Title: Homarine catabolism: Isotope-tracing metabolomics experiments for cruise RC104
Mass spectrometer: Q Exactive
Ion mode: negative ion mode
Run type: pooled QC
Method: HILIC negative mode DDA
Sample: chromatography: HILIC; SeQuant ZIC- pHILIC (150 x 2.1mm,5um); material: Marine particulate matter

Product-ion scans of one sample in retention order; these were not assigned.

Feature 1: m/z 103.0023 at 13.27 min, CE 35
59.013|100.0 59.058|8.6 62.988|7.5 74.993|58.4 76.990|14.7 88.005|7.0

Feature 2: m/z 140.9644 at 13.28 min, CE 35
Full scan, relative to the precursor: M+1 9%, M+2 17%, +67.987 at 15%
63.961|5.2 74.993|100.0

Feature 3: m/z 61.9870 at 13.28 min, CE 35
61.987|100.0 61.995|25.5

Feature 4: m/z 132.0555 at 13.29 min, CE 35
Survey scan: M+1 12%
55.999|3.3 58.029|4.8 58.952|4.1 64.018|5.3 65.013|12.1 67.029|70.2 71.013|21.4 74.993|29.9
81.044|18.3 82.113|4.0 88.039|15.2 91.029|100.0 93.000|5.8 105.045|23.6 115.003|35.5 132.056|84.6

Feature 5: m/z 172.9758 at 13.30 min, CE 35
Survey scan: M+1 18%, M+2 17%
65.013|2.8 74.993|46.6 78.958|3.2 90.970|14.9 91.029|3.7 106.040|2.7 119.024|2.8 131.035|2.7
132.056|10.2 132.983|100.0 133.984|3.0 146.035|5.0 146.071|3.4 154.946|21.2 154.958|4.8 172.976|87.7

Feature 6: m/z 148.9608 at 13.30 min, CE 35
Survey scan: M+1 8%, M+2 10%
74.993|60.5 148.961|100.0

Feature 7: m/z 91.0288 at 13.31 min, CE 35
50.002|23.1 59.966|4.5 64.018|3.8 74.990|52.8 75.929|3.3 78.090|3.8 91.029|100.0

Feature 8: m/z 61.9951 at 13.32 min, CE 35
60.992|0.5 61.987|100.0 61.995|25.5

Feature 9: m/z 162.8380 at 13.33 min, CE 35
56.995|3.2 65.013|7.6 65.997|3.9 66.015|2.7 75.008|4.4 81.045|3.9 82.040|31.9 82.943|2.9
95.060|5.0 95.857|2.8 101.023|7.0 105.018|4.1 106.040|4.1 109.039|4.2 120.043|3.8 120.056|9.9
121.040|13.6 121.051|100.0 135.044|5.0 136.051|23.8 145.013|8.6 146.035|3.5

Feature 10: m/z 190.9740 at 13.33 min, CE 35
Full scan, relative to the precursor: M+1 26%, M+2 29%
74.993|0.6 90.970|2.3 132.983|2.4 134.981|0.6 150.958|1.5 164.938|6.6 190.974|100.0

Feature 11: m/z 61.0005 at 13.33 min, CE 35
60.992|100.0

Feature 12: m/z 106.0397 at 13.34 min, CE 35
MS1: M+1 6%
59.995|0.7 64.018|10.9 65.013|14.2 79.029|0.9 106.040|100.0

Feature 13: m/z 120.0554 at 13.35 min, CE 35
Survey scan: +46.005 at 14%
61.987|2.3 65.013|3.4 79.029|3.2 96.974|1.7 115.015|1.5 120.056|100.0

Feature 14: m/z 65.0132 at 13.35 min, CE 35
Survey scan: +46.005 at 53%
64.005|2.4 64.969|0.9 65.013|100.0

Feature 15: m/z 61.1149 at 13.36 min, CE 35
60.992|100.0

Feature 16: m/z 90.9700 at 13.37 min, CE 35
50.002|4.9 64.018|0.9 70.987|0.7 74.990|7.6 79.071|0.7 90.970|100.0

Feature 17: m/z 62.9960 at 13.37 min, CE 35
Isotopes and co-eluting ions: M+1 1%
60.992|0.5 62.996|100.0

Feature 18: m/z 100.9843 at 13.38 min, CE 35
56.995|46.3 58.029|38.5 60.992|20.7 74.993|100.0

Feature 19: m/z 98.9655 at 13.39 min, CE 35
55.943|81.2 60.992|100.0 67.984|68.5 70.060|63.6 78.917|84.2

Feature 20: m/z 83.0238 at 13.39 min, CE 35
50.900|0.8 56.954|0.9 65.013|2.0 66.958|2.2 79.046|0.9 83.024|100.0

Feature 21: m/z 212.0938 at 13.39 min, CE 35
63.961|46.2 64.969|100.0 92.049|27.7 93.033|3.0 134.027|3.8 136.043|20.6 141.001|41.7 146.097|36.1
148.112|60.6 156.012|19.5

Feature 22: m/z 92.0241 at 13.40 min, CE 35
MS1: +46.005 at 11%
50.002|6.2 65.013|100.0 69.960|2.5 70.890|2.9 75.989|3.6 92.024|70.0

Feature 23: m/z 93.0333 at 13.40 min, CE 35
65.013|4.4 65.038|2.1 65.997|2.3 66.895|0.8 73.010|5.3 74.990|1.7 75.993|0.7 76.986|1.1
79.901|0.7 90.970|3.1 93.033|100.0

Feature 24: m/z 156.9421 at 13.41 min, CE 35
65.013|3.4 74.993|19.3 78.972|2.7 79.980|4.8 90.970|100.0 92.049|6.8 93.053|42.5 115.029|2.9
130.040|9.2 133.984|13.1 156.942|5.3

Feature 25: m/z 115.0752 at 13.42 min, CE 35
58.938|4.3 59.013|5.7 65.077|4.6 71.013|31.7 71.049|15.1 73.040|12.3 74.993|57.0 76.940|5.5
84.001|4.8 113.015|4.9 115.075|100.0

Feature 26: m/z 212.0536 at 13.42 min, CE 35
63.961|46.3 64.969|100.0 92.049|28.5 93.033|3.4 134.027|3.5 136.043|24.3 141.001|39.1 146.097|38.3
148.112|63.7 156.012|18.3

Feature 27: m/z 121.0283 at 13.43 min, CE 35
65.997|12.1 91.029|8.2 93.033|51.2 94.992|34.7 96.897|8.6 100.856|9.2 121.028|100.0

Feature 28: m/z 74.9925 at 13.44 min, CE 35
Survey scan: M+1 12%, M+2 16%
74.993|100.0

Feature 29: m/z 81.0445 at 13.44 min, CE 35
64.018|5.4 65.013|18.5 78.958|7.8 81.045|100.0

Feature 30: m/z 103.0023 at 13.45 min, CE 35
56.042|5.2 59.013|100.0 74.993|35.2 78.913|6.1

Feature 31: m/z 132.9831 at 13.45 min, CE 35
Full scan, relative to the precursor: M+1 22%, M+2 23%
65.013|0.6 71.013|9.7 72.992|2.3 74.993|7.7 75.007|1.0 89.023|2.1 93.000|2.6 106.040|0.6
115.003|19.6 132.983|100.0

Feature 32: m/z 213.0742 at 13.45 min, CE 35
63.961|10.5 64.969|20.5 65.968|1.3 66.965|0.7 92.049|3.0 93.053|3.9 94.037|0.5 134.027|0.5
136.043|3.1 137.046|1.6 141.000|3.9 142.004|5.0 146.096|0.8 147.100|7.4 148.112|1.5 149.115|12.0
156.012|1.7 157.015|2.3 213.078|100.0

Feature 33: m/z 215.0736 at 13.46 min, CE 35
65.957|10.1 65.965|1.3 66.965|21.0 74.993|2.3 92.049|2.3 93.053|4.4 132.983|2.3 138.038|2.6
139.042|1.1 142.996|3.5 144.000|5.0 144.008|4.3 147.100|7.3 148.961|18.7 149.115|14.8 158.007|1.2
159.011|2.5 174.940|5.7 188.953|1.6 192.951|3.0 192.972|1.3 215.074|100.0

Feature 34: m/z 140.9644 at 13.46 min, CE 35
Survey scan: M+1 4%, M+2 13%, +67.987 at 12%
63.961|3.6 74.993|100.0

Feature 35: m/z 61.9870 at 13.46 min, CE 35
60.992|0.5 61.987|100.0 61.995|26.2

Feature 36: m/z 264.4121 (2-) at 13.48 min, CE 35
74.993|32.9 172.976|25.6 202.947|30.7 215.937|49.1 216.438|80.5 216.937|24.8 224.942|77.8 225.443|87.8
225.942|77.7 237.932|86.8 238.433|88.1 238.932|71.1 238.948|64.6 250.910|29.4 250.923|68.0 251.423|100.0
251.921|52.0 259.927|51.0 260.427|32.4 264.412|27.0 290.922|95.0 308.933|44.0

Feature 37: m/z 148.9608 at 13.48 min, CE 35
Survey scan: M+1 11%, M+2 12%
74.993|58.1 75.993|1.8 148.961|100.0

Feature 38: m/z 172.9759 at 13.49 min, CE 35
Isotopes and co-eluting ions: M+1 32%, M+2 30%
74.993|51.1 78.958|2.8 90.970|15.4 91.029|3.4 132.055|4.9 132.983|100.0 133.984|3.2 146.035|2.3
154.946|19.0 154.959|3.9 172.976|84.6

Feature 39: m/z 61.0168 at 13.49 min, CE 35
60.992|100.0

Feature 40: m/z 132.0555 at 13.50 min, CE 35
50.002|6.6 58.029|7.8 63.891|4.5 64.018|8.7 65.013|15.8 67.029|73.9 71.013|50.5 72.992|11.0
74.993|51.6 77.013|6.6 81.044|15.1 88.039|19.3 89.023|7.8 91.029|100.0 93.000|9.7 105.044|34.3
115.002|87.4 132.056|87.2

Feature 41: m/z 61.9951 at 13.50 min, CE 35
61.987|100.0 61.995|26.6

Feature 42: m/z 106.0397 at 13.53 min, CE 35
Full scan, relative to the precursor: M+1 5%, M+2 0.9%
59.995|1.6 64.018|11.7 65.013|14.9 106.040|100.0

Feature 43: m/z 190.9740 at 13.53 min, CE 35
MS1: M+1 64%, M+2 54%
74.993|0.7 90.970|2.5 132.983|2.1 134.981|0.8 150.958|1.9 164.939|6.5 172.964|0.5 190.974|100.0

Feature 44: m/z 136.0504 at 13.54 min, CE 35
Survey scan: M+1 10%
95.024|28.6 96.032|48.8 112.142|23.9 113.912|23.9 118.040|37.5 119.016|28.2 133.984|50.9 136.051|100.0

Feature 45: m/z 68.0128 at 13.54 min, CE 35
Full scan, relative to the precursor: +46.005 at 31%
50.002|32.5 50.911|1.1 62.885|0.9 63.668|1.2 65.997|2.3 66.248|1.4 66.356|1.1 68.013|100.0

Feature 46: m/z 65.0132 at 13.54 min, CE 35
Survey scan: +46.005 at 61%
58.903|0.6 63.088|0.6 65.013|100.0

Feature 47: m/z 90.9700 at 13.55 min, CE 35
50.002|1.6 59.966|1.0 64.002|0.7 74.990|7.8 90.970|100.0

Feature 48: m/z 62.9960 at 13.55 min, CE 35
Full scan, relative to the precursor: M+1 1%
60.992|0.7 62.996|100.0

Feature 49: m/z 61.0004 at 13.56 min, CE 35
60.992|100.0

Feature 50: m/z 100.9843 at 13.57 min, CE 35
51.902|11.5 56.995|46.3 58.029|37.1 60.992|31.9 74.993|100.0 78.985|13.2

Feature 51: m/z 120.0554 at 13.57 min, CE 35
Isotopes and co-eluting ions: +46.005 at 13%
61.987|6.2 63.069|2.5 65.013|3.7 75.065|2.3 79.029|4.4 105.032|2.7 117.959|2.7 120.056|100.0

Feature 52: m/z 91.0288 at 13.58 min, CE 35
50.002|18.1 59.966|4.1 64.018|7.0 74.990|37.6 75.961|2.8 91.029|100.0

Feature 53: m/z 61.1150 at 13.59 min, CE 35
60.992|100.0

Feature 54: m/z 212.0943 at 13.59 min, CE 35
63.961|48.8 64.969|100.0 91.980|2.7 92.049|30.1 93.033|3.6 134.027|4.2 136.043|21.8 141.001|43.4
146.096|36.8 148.112|60.3 156.012|20.8

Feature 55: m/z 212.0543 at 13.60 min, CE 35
63.961|48.1 64.969|100.0 91.980|2.6 92.049|29.5 93.033|3.1 134.027|3.9 136.043|22.4 141.000|38.8
146.096|38.9 148.112|64.0 156.011|19.5

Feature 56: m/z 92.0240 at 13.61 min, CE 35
50.002|6.6 59.013|2.7 65.013|100.0 75.989|4.3 92.024|70.3

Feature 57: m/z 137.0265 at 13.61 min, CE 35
65.997|21.6 74.023|59.9 74.992|15.7 78.958|20.5 83.111|13.4 93.033|25.9 109.039|13.5 119.016|100.0
137.027|16.5

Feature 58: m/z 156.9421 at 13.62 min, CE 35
65.013|3.5 74.993|18.4 78.972|3.8 79.980|3.2 90.970|100.0 92.049|8.0 93.053|39.1 115.029|2.9
130.040|9.6 133.984|13.1 156.942|5.0

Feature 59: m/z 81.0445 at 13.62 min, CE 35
64.018|3.8 65.013|18.6 69.880|1.2 78.958|6.2 81.045|100.0

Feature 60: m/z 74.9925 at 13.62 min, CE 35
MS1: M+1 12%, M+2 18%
74.993|100.0

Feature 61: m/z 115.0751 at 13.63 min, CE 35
58.029|5.8 71.013|25.0 71.049|14.8 73.039|8.2 74.993|48.6 90.990|4.6 109.918|4.9 115.075|100.0

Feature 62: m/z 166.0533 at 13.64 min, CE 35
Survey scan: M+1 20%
74.993|1.7 79.956|45.6 80.964|4.1 81.045|1.7 90.008|1.0 94.895|1.0 107.033|1.0 122.024|0.9
123.055|1.0 124.051|2.6 130.964|1.0 150.008|1.1 166.053|100.0

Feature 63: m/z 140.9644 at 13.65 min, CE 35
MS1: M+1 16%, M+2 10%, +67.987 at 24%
63.961|5.7 74.993|100.0 140.965|2.5
